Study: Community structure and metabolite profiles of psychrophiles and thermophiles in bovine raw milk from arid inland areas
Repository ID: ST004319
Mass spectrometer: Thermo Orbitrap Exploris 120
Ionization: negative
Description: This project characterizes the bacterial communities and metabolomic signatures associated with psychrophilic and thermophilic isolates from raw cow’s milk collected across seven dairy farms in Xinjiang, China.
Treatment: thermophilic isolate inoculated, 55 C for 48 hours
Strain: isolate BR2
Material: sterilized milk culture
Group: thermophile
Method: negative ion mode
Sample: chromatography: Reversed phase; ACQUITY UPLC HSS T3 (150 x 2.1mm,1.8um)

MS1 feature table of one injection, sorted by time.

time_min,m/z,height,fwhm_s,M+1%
4.72,256.073,1.5e5,28,-
4.72,270.208,3.3e4,3,-
4.72,166.999,2.2e4,4,-
4.72,237.150,1.8e4,3,-
4.72,441.107,1.4e4,1,-
4.72,159.067,1.4e4,29,-
4.72,356.172,1.7e5,2,19
4.72,311.224,1.3e5,3,21
4.72,309.993,1.1e5,24,-
4.72,220.147,8.3e4,2,-
4.72,407.157,6.3e4,2,31
4.72,361.164,4.1e4,2,-
4.72,306.999,3.4e4,13,-
4.72,387.979,3.1e4,19,-
4.72,587.361,3.1e4,2,-
4.72,391.108,2.8e4,3,-
4.72,409.097,2.6e4,3,-
4.72,545.066,2.4e4,13,-
4.72,467.143,1.5e4,1,-
4.72,351.958,1.4e4,10,-
4.72,361.151,1.3e4,1,-
4.73,209.068,9.6e4,30,-
4.73,273.884,8.0e4,50,-
4.73,423.135,5.1e4,2,-
4.73,411.113,3.6e4,3,-
4.73,467.230,3.4e4,2,-
4.73,327.164,2.0e4,6,-
4.73,102.934,1.5e4,17,-
4.73,398.987,1.5e4,9,-
4.73,503.252,1.4e4,1,-
4.73,430.978,1.2e5,22,-
4.73,129.056,1.1e5,76,-
4.73,118.927,8.0e4,21,-
4.73,350.861,2.3e4,19,-
4.73,357.265,1.7e4,3,-
4.74,257.078,3.1e4,23,-
4.74,369.160,1.3e4,1,-
4.74,365.165,2.0e4,2,-
4.75,101.025,1.1e5,7,-
4.75,337.188,6.2e4,2,26
4.75,250.089,1.4e4,2,-
4.75,287.224,1.4e4,4,-
4.75,705.300,8.1e4,2,34
4.75,197.904,2.5e4,11,-
4.75,208.055,1.8e4,14,-
4.75,501.185,1.3e4,2,-
4.76,546.066,1.3e4,7,-
4.76,111.045,1.6e4,2,-
4.76,352.958,1.3e4,26,-
4.77,409.133,2.3e4,3,-
4.77,311.187,1.3e4,3,-
4.77,408.919,1.3e4,18,-
4.77,295.156,2.4e4,2,-
4.77,443.230,1.6e4,5,-
4.78,431.978,4.3e4,20,-
4.78,432.977,2.2e4,19,-
4.78,267.074,1.9e4,3,-
4.78,156.067,1.7e4,8,-
4.78,341.104,1.6e4,2,-
4.78,427.144,1.5e4,1,-
4.79,130.984,4.5e4,26,-
4.79,206.156,2.1e4,3,-
4.79,377.071,1.7e4,3,-
4.79,277.145,1.2e5,4,20
4.79,443.090,3.4e4,2,-
4.79,238.073,2.1e4,2,-
4.79,543.015,1.5e4,2,-
4.79,183.989,1.5e4,17,-
4.79,337.109,1.4e4,2,-
4.80,307.192,8.1e4,3,18
4.80,283.102,1.9e4,2,-
4.80,289.182,1.3e4,2,-
4.81,239.068,1.1e5,3,12
4.81,429.982,3.1e4,22,-
4.81,245.044,2.3e4,15,-
4.81,651.124,5.5e4,2,27
4.82,257.070,1.1e5,29,-
4.82,210.932,2.5e4,13,-
4.82,286.977,2.2e4,2,-
4.82,937.175,2.0e4,3,-
4.83,819.238,7.6e4,3,62
4.83,333.024,4.6e4,14,-
4.83,155.994,1.3e4,24,-
4.84,425.104,1.8e4,2,-
4.84,316.024,1.6e4,11,-
4.85,539.147,7.5e4,2,29
4.85,525.142,5.8e4,2,41
4.85,371.115,5.1e4,2,23
4.85,287.224,4.7e4,2,-
4.85,356.078,3.8e4,2,-
4.85,588.139,2.7e4,2,-
4.85,338.796,1.3e4,22,-
4.85,305.177,7.9e4,3,21
4.85,116.932,4.2e4,2,-
4.85,300.967,3.5e4,43,-
4.85,194.917,3.1e4,9,-
4.85,643.079,2.6e4,2,-
4.85,215.166,2.5e4,3,-
4.85,561.119,1.7e4,3,-
4.86,285.208,4.1e4,7,-
